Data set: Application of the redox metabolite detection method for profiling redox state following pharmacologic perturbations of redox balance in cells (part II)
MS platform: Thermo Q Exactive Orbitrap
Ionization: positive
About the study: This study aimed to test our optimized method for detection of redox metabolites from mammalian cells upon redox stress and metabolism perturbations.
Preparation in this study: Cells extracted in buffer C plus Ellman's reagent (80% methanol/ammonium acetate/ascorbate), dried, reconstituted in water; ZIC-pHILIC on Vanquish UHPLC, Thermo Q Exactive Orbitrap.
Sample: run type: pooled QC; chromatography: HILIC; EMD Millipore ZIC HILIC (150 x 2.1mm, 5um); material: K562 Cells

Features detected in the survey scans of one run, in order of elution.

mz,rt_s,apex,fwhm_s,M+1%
562.724,1181,1.3e5,20,-
698.636,1181,1.2e5,31,-
254.864,1181,1.1e5,41,-
760.636,1181,1.1e5,33,-
538.680,1181,9.4e4,33,-
800.591,1181,9.0e4,31,-
302.809,1181,8.1e4,22,-
700.636,1181,7.3e4,33,-
900.547,1181,7.0e4,24,-
674.591,1181,6.9e4,26,-
245.978,1181,6.8e4,30,-
178.867,1181,6.4e4,13,-
638.635,1181,6.1e4,31,-
680.654,1181,6.0e4,28,-
362.811,1181,5.7e4,20,-
606.667,1181,5.5e4,24,-
556.690,1181,5.4e4,11,-
421.173,1181,5.3e4,35,-
234.839,1183,7.0e5,17,-
138.919,1183,4.4e5,26,-
176.867,1183,3.1e5,15,-
338.831,1183,2.9e5,20,-
552.656,1183,2.8e5,22,-
454.697,1183,2.4e5,22,-
176.882,1183,2.1e5,15,-
538.744,1183,1.2e5,20,-
374.749,1183,1.1e5,20,-
176.864,1183,1.0e5,13,-
418.739,1183,8.9e4,17,-
140.917,1183,7.5e4,24,-
440.785,1183,7.2e4,15,-
380.783,1183,7.2e4,17,-
176.812,1183,7.2e4,15,-
580.697,1183,7.1e4,20,-
642.696,1183,6.6e4,15,-
336.810,1183,6.5e4,39,-
178.865,1183,6.4e4,17,-
624.723,1183,6.4e4,26,-
250.807,1183,6.0e4,39,-
525.690,1183,5.4e4,26,-
280.827,1183,5.3e4,17,-
878.566,1183,5.3e4,22,-
238.875,1183,5.2e4,17,-
414.743,1185,1.0e6,20,5
180.871,1185,6.0e5,22,-
476.743,1185,5.9e5,20,6
372.751,1185,5.8e5,20,-
576.699,1185,5.1e5,20,9
452.699,1185,4.2e5,22,-
232.040,1185,1.5e5,41,-
854.521,1185,1.1e5,22,-
654.609,1185,1.1e5,24,-
576.635,1185,9.3e4,30,-
236.837,1185,8.8e4,15,-
340.829,1185,7.7e4,22,-
456.695,1185,6.3e4,15,-
198.898,1185,5.9e4,24,-
535.675,1185,5.7e4,15,-
540.742,1185,5.0e4,17,-
688.644,1185,5.0e4,26,-
96.928,1187,1.1e6,11,-
243.980,1187,5.0e5,30,-
514.699,1187,4.7e5,20,15
638.699,1187,4.0e5,20,-
676.654,1187,3.8e5,22,-
614.654,1187,3.2e5,24,19
176.883,1187,2.4e5,13,-
318.783,1187,2.3e5,20,-
590.610,1187,2.3e5,20,-
678.653,1187,2.2e5,22,-
198.923,1187,2.1e5,35,-
640.698,1187,2.1e5,22,-
652.610,1187,2.0e5,20,-
776.610,1187,2.0e5,20,-
554.653,1187,1.9e5,20,-
438.787,1187,1.9e5,20,-
277.094,1187,1.9e5,41,-
778.609,1187,1.8e5,22,-
752.566,1187,1.6e5,24,-
592.609,1187,1.4e5,22,-
754.564,1187,1.4e5,20,-
510.663,1187,9.5e4,22,-
914.523,1187,7.7e4,20,-
690.565,1187,7.2e4,22,-
212.851,1187,7.2e4,44,-
738.653,1187,6.8e4,20,-
480.739,1187,6.4e4,17,-
818.564,1187,6.2e4,24,-
332.788,1187,5.8e4,41,-
596.677,1187,5.7e4,11,-
174.896,1187,5.7e4,50,-
664.632,1187,5.6e4,17,-
706.623,1187,5.4e4,13,-
228.885,1187,5.4e4,13,-
918.521,1187,5.2e4,15,-
645.654,1187,5.2e4,15,-
595.677,1187,5.0e4,15,-
518.697,1187,4.8e4,17,-
799.591,1187,4.8e4,22,-
332.161,1189,6.4e5,35,16
714.610,1189,2.0e5,22,29
508.665,1189,1.7e5,22,-
252.048,1189,1.7e5,35,-
814.567,1189,1.6e5,24,42
790.522,1189,8.1e4,20,-
533.677,1189,7.9e4,20,-
774.547,1189,5.9e4,26,-
618.653,1189,5.7e4,26,-
176.937,1189,5.5e4,20,-
696.632,1189,5.3e4,20,-
665.632,1189,5.1e4,17,-
856.517,1189,5.1e4,17,-
695.632,1189,5.0e4,11,-
718.610,1189,4.9e4,24,-
250.843,1192,1.1e5,41,-
852.522,1192,1.1e5,22,-
194.877,1192,1.1e5,52,-
172.919,1192,1.1e5,50,-
836.547,1192,9.3e4,31,-
876.569,1192,8.2e4,24,-
553.655,1192,7.7e4,17,-
707.622,1192,6.0e4,28,58
534.677,1192,5.8e4,20,-
792.520,1192,5.4e4,22,-
726.599,1192,5.3e4,11,-
677.655,1192,5.1e4,24,-
676.622,1192,4.8e4,11,-
176.885,1194,1.1e5,20,-
916.522,1194,6.2e4,15,-
657.644,1194,5.3e4,9,-
222.108,1196,5.4e4,26,-
422.749,1205,5.2e4,18,-
709.933,1207,8.0e4,9,-
476.718,1207,6.2e4,22,-
606.751,1207,5.0e4,15,-
482.751,1209,8.2e4,15,-
520.708,1209,6.8e4,18,-
544.752,1209,6.6e4,15,-
338.805,1211,2.4e5,20,-
460.744,1211,7.5e4,15,-
316.814,1211,7.0e4,20,-
234.833,1211,6.6e4,18,-
542.690,1211,6.5e4,20,-
340.804,1211,5.9e4,22,-
320.836,1211,5.7e4,18,-
282.839,1213,5.0e5,20,-
404.777,1213,1.0e5,20,-
284.837,1213,9.9e4,20,-
322.831,1216,2.0e5,20,-
238.891,1216,8.0e4,22,-
526.716,1216,7.2e4,15,-
356.806,1216,5.5e4,20,-
366.821,1216,5.3e4,20,-
438.752,1216,5.1e4,20,-
266.865,1218,2.9e5,24,-
200.894,1218,2.1e5,26,-
196.878,1218,9.2e4,22,-
234.869,1218,8.7e4,28,-
300.840,1218,7.7e4,28,-
444.770,1218,6.2e4,18,-
388.803,1220,7.7e4,22,-
340.832,1220,4.9e4,26,-
304.862,1220,4.9e4,20,-
156.945,1222,8.1e4,39,-
218.859,1222,6.7e4,24,-
146.159,1222,6.1e4,20,-
710.075,1222,4.9e4,20,-
268.863,1222,4.9e4,18,-
144.927,1224,1.0e6,26,-
119.085,1224,1.4e5,9,-
306.857,1224,1.3e5,24,-
184.920,1224,1.2e5,39,-
146.925,1224,8.1e4,39,-
258.852,1224,5.9e4,22,-
372.829,1224,5.4e4,22,-
222.917,1224,5.0e4,28,-
146.172,1227,5.4e4,9,-
146.160,1229,5.7e4,18,-
128.953,1231,6.5e5,15,-
119.085,1231,1.1e5,9,-
709.789,1244,6.5e4,24,-
128.953,1249,9.5e5,18,-
